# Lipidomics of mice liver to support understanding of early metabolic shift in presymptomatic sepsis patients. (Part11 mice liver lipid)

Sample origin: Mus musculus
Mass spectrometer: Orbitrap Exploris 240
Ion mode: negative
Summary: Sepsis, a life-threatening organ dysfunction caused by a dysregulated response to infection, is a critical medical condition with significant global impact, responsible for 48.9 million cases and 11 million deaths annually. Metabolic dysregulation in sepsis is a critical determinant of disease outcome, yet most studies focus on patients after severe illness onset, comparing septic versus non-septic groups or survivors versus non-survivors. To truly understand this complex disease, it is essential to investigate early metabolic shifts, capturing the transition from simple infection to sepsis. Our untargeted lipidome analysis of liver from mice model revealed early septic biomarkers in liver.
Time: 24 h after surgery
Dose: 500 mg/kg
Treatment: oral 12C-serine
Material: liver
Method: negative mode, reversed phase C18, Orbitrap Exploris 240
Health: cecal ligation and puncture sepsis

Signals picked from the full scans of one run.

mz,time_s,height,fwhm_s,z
697.127,174,2.8e5,5,-
794.031,174,2.7e5,5,1
741.134,174,2.4e5,5,1
387.097,174,2.4e5,3,1
649.127,174,2.4e5,4,-
1272.224,174,2.2e5,3,-
804.058,174,1.2e5,6,-
768.130,174,1.0e5,5,-
817.153,174,9.7e4,5,-
780.033,174,9.0e4,5,-
234.761,174,8.4e4,36,-
739.174,174,8.2e4,5,-
755.039,174,8.1e4,5,-
227.495,174,7.8e4,6,-
715.094,174,6.7e4,5,-
278.908,174,6.2e4,32,-
492.830,174,6.2e4,6,-
717.092,174,6.0e4,5,-
223.028,175,3.6e5,5,-
1310.202,175,3.6e5,5,1
738.101,175,3.1e5,5,1
699.124,175,2.6e5,5,1
297.047,175,2.5e5,5,-
698.128,175,2.0e5,5,-
201.071,175,1.6e5,5,-
781.037,175,1.4e5,5,-
681.156,175,1.4e5,5,-
881.083,175,1.2e5,5,-
783.037,175,1.2e5,6,-
554.869,175,9.8e4,9,-
460.875,175,7.8e4,13,-
388.874,175,6.9e4,6,-
785.038,175,6.6e4,7,-
319.889,175,6.2e4,9,-
296.882,176,1.1e5,5,-
768.791,176,9.2e4,6,-
362.873,176,8.0e4,11,-
520.833,178,6.2e4,2,-
502.137,178,7.5e4,10,-
505.172,179,1.2e5,4,-
517.277,179,7.8e4,4,-
486.160,179,7.4e4,3,-
445.275,179,2.5e5,3,1
492.195,179,2.2e5,4,1
518.143,179,1.9e5,4,1
502.223,179,1.2e5,4,-
523.252,179,8.4e4,4,-
595.101,180,1.6e5,3,1
703.476,180,7.7e4,5,1
781.081,180,7.5e4,4,-
509.236,180,7.5e4,5,1
393.277,180,6.1e4,3,-
384.161,181,3.5e5,5,1
467.190,181,3.3e5,5,1
374.132,181,2.3e5,5,1
417.207,181,1.5e5,4,1
594.396,181,9.8e4,3,1
426.103,181,9.4e4,5,-
476.086,181,9.3e4,5,1
255.233,181,7.4e4,4,-
417.118,181,7.2e4,4,-
491.359,181,6.5e4,3,-
677.425,181,6.0e4,3,-
416.074,182,3.4e5,5,1
355.158,182,3.2e5,5,1
397.138,182,1.1e5,5,-
713.096,182,7.3e4,3,-
389.212,182,6.6e4,3,-
428.100,182,6.1e4,5,-
420.068,182,9.3e4,5,-
200.859,183,1.5e5,3,-
249.978,183,1.2e5,8,-
217.866,183,7.7e4,5,-
492.109,183,6.1e4,4,-
257.819,184,9.8e4,5,-
299.002,185,3.2e5,56,1
255.822,185,8.9e4,6,-
485.166,186,2.1e5,3,-
517.277,186,1.5e5,3,-
595.100,186,1.0e5,3,-
246.852,186,7.2e4,3,-
248.849,186,6.6e4,10,-
308.935,186,6.5e4,20,-
475.276,187,1.7e5,5,-
524.850,187,9.5e4,12,-
212.929,187,7.6e4,7,-
745.123,187,7.4e4,5,-
457.298,187,1.9e5,5,1
772.454,187,1.2e5,3,-
516.186,187,1.1e5,5,-
446.845,187,1.0e5,7,-
203.074,187,9.0e4,7,-
612.315,187,7.2e4,5,-
531.228,187,6.1e4,5,-
294.953,187,6.0e4,3,-
289.938,187,6.0e4,7,-
297.153,188,3.0e5,4,1
502.223,188,2.8e5,5,1
248.900,188,2.7e5,6,-
277.184,188,2.6e5,4,1
739.567,188,2.4e5,4,1
291.200,188,2.3e5,4,1
791.583,188,2.2e5,3,1
403.306,188,2.1e5,4,-
203.087,188,2.1e5,6,-
603.228,188,2.1e5,5,1
570.211,188,1.7e5,5,1
519.186,188,1.6e5,4,-
381.173,188,1.6e5,3,-
1005.499,188,1.6e5,3,1
700.168,188,1.6e5,4,-
576.863,188,1.5e5,13,-
632.181,188,1.5e5,5,1
671.215,188,1.5e5,5,1
377.273,188,1.4e5,9,1
226.966,188,1.4e5,7,-
305.216,188,1.4e5,4,-
843.489,188,1.3e5,3,1
861.457,188,1.3e5,4,1
841.488,188,1.3e5,3,-
842.490,188,1.3e5,3,-
293.179,188,1.2e5,4,-
491.360,188,1.2e5,6,1
677.140,188,1.1e5,3,-
309.174,188,1.1e5,5,-
535.181,188,1.1e5,4,-
503.191,188,9.9e4,4,-
518.188,188,9.6e4,3,-
373.045,188,9.5e4,5,-
353.200,188,9.0e4,4,-
840.488,188,8.9e4,3,-
337.205,188,8.6e4,3,-
440.223,188,8.5e4,4,-
384.875,188,8.4e4,6,-
500.192,188,8.0e4,4,-
515.186,188,7.9e4,4,-
609.152,188,7.9e4,4,-
1073.487,188,7.2e4,3,-
534.183,188,7.1e4,3,-
382.177,188,7.0e4,5,-
532.183,188,6.9e4,4,-
417.112,188,6.8e4,3,-
768.156,188,6.5e4,3,-
1067.470,188,6.0e4,3,-
513.263,188,5.9e4,5,-
378.918,189,2.7e5,153,-
508.876,189,2.4e5,145,-
265.148,189,2.2e5,5,-
759.539,189,1.5e5,6,1
857.463,189,1.4e5,4,1
248.960,189,1.4e5,7,-
487.322,189,1.3e5,5,-
316.887,189,1.3e5,6,-
517.186,189,1.3e5,5,-
343.995,189,1.2e5,5,-
529.185,189,1.0e5,5,1
513.187,189,9.9e4,3,-
281.249,189,9.1e4,5,-
456.862,189,8.9e4,23,-
514.833,189,8.8e4,6,-
418.894,189,8.6e4,16,-
739.108,189,8.1e4,3,-
859.569,189,7.1e4,3,-
356.923,189,7.0e4,39,-
525.187,189,6.9e4,6,-
781.554,189,6.6e4,3,-
807.097,189,6.3e4,3,-
397.226,189,6.3e4,4,-
581.140,189,2.4e5,3,1
443.223,189,8.5e4,5,-
533.183,189,8.0e4,5,-
671.098,189,6.7e4,4,-
255.233,189,6.1e4,5,-
492.195,190,2.9e5,6,1
641.107,190,2.5e5,5,1
486.160,190,1.4e5,4,-
410.176,190,7.7e4,4,-
644.107,190,7.1e4,4,-
522.136,191,1.7e5,4,1
545.272,191,1.5e5,4,-
505.172,191,1.2e5,3,-
541.148,191,1.0e5,4,1
480.171,191,6.6e4,7,-
465.247,191,6.9e4,16,-
313.054,193,6.5e4,31,-
725.123,193,3.0e5,7,1
665.137,193,2.8e5,3,1
581.140,194,2.4e5,4,1
681.096,194,2.3e5,3,1
521.082,194,2.2e5,4,1
647.109,194,1.5e5,4,-
648.110,194,1.1e5,3,-
611.133,194,9.8e4,3,1
923.505,194,6.5e4,5,-
674.128,194,5.9e4,3,-
680.057,195,2.5e5,3,1
535.135,195,2.1e5,4,-
663.995,195,1.8e5,3,1
536.135,195,1.4e5,3,-
257.819,195,1.1e5,31,-
